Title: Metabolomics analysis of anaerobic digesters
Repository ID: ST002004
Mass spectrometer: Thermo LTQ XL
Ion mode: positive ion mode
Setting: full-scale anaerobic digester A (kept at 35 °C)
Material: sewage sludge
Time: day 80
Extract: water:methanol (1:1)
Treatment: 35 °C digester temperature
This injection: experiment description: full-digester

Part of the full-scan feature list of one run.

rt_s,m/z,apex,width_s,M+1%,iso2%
1416,96.921,1.1e4,11,-,-
1416,325.072,9.5e3,16,-,-
1417,328.321,1.1e4,10,-,-
1417,104.992,9.3e3,19,-,-
1418,358.368,1.2e4,18,-,-
1420,81.044,1.1e4,8,-,-
1420,286.122,7.6e3,6,-,-
1421,96.921,1.3e4,7,-,-
1421,120.966,1.1e4,10,-,-
1422,64.015,2.2e5,12,-,-
1422,164.140,1.2e4,20,-,-
1422,177.142,7.8e3,19,-,-
1423,459.351,8.4e3,18,-,-
1425,101.071,1.1e5,206,-,-
1425,199.039,1.2e4,36,-,-
1426,167.110,9.0e3,27,-,-
1427,60.044,3.7e5,6,-,-
1427,64.015,2.1e5,13,-,-
1427,81.988,2.2e4,6,-,-
1428,123.091,2.6e5,8,-,-
1428,146.094,1.1e4,15,-,-
1428,56.049,1.0e4,35,-,-
1428,77.071,7.6e3,18,-,-
1429,164.079,9.2e3,5,-,-
1430,178.125,1.5e4,21,-,-
1432,166.114,9.7e3,23,-,-
1433,96.921,1.1e4,8,-,-
1433,164.080,1.0e4,14,-,-
1433,164.140,9.9e3,10,-,-
1433,146.099,7.8e3,27,-,-
1434,164.106,6.8e4,5,-,-
1434,286.107,1.2e4,12,-,-
1434,81.044,1.1e4,13,-,-
1434,325.072,9.9e3,9,-,-
1435,105.042,8.3e3,36,-,-
1436,164.106,5.1e4,3,-,-
1436,112.896,2.5e4,6,-,-
1436,164.118,1.2e4,14,-,-
1436,286.121,1.1e4,19,-,-
1439,124.095,1.4e4,13,-,-
1439,96.921,9.4e3,5,-,-
1439,547.402,9.0e3,38,-,-
1440,178.125,1.2e4,32,-,-
1440,164.121,7.8e3,37,-,-
1444,123.091,2.2e5,19,-,-
1445,96.921,1.1e4,14,-,-
1446,79.989,3.7e5,4,-,-
1447,302.305,1.2e4,16,-,-
1448,81.988,1.7e4,13,-,-
1449,64.015,2.1e5,15,-,-
1450,155.087,1.6e4,27,-,-
1450,56.049,9.0e3,6,-,-
1450,526.430,7.6e3,35,-,-
1451,325.072,1.2e4,16,-,-
1453,64.015,2.4e5,4,-,-
1454,287.117,7.5e4,55,-,-
1454,326.067,1.6e4,15,-,-
1455,114.091,1.6e4,16,-,-
1458,411.323,9.7e3,9,-,-
1459,325.072,1.2e4,23,-,-
1459,77.071,1.1e4,8,-,-
1460,286.120,1.0e4,16,-,-
1461,60.044,3.2e5,5,-,-
1461,164.079,7.6e3,12,-,-
1463,64.015,2.4e5,10,-,-
1472,164.104,1.6e4,15,-,-
1476,60.044,3.4e5,6,-,-
1476,268.097,1.3e4,17,-,-
1478,123.091,1.8e5,14,-,-
1480,526.430,8.2e3,18,-,-
1481,81.988,1.8e4,6,-,-
1481,268.097,1.1e4,6,-,-
1481,104.992,9.6e3,14,-,-
1481,172.152,8.3e3,22,-,-
1481,164.120,7.8e3,11,-,-
1482,60.044,3.3e5,10,-,-
1484,59.061,1.0e4,4,-,-
1484,328.321,8.0e3,12,-,-
1485,60.057,8.7e3,8,-,-
1490,391.224,7.6e3,39,-,-
1493,123.091,1.2e5,7,-,-
